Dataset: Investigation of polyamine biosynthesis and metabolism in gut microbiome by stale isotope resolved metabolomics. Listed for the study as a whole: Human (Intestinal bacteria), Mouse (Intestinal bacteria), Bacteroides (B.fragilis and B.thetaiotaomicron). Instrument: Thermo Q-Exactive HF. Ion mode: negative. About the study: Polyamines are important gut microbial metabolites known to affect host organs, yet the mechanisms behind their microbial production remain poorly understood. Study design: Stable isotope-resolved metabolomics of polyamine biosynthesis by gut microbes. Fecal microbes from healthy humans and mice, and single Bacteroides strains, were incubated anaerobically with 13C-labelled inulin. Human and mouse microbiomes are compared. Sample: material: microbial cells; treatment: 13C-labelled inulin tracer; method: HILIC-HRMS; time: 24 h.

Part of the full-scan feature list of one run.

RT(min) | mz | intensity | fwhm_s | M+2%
8.48 | 154.0597 | 4.5e6 | 2 | -
8.48 | 118.0485 | 1.3e6 | 5 | -
8.50 | 61.9863 | 3.4e6 | 3 | -
8.50 | 68.9936 | 1.8e6 | 9 | -
8.50 | 115.0740 | 1.6e6 | 3 | -
8.50 | 61.9943 | 1.4e6 | 1 | -
8.50 | 88.0381 | 1.3e6 | 2 | -
8.53 | 128.0328 | 7.8e5 | 5 | -
8.54 | 154.0597 | 6.8e6 | 4 | -
8.54 | 147.0274 | 1.0e6 | 3 | -
8.54 | 117.0169 | 1.0e6 | 9 | -
8.54 | 121.0271 | 7.7e5 | 11 | -
8.54 | 143.1052 | 6.6e5 | 21 | -
8.54 | 91.0197 | 4.7e6 | 3 | -
8.54 | 61.9862 | 3.6e6 | 3 | -
8.54 | 115.0740 | 1.6e6 | 3 | -
8.54 | 135.0378 | 8.0e5 | 4 | -
8.54 | 87.0428 | 7.5e5 | 12 | -
8.54 | 237.0590 | 6.1e5 | 22 | -
8.55 | 68.9936 | 1.2e6 | 3 | -
8.58 | 128.0328 | 6.4e5 | 5 | -
8.58 | 135.0378 | 6.0e5 | 3 | -
8.59 | 128.0328 | 4.9e5 | 1 | -
8.59 | 88.0381 | 2.3e6 | 5 | -
8.61 | 61.9863 | 2.9e6 | 2 | -
8.61 | 65.0124 | 2.4e6 | 8 | -
8.62 | 68.9936 | 1.3e6 | 2 | -
8.63 | 154.0596 | 5.8e6 | 2 | -
8.64 | 128.0328 | 5.6e5 | 2 | -
8.65 | 61.9863 | 3.0e6 | 1 | -
8.67 | 68.9936 | 1.7e6 | 3 | -
8.67 | 117.0169 | 8.5e5 | 11 | -
8.67 | 87.0428 | 6.8e5 | 8 | -
8.67 | 94.9782 | 6.0e5 | 10 | -
8.68 | 88.0381 | 4.2e6 | 3 | 8
8.68 | 61.9862 | 3.3e6 | 2 | -
8.68 | 65.0124 | 2.5e6 | 3 | -
8.70 | 154.0596 | 7.0e6 | 6 | -
8.70 | 190.0154 | 6.8e6 | 33 | 5
8.70 | 195.0484 | 5.1e6 | 22 | -
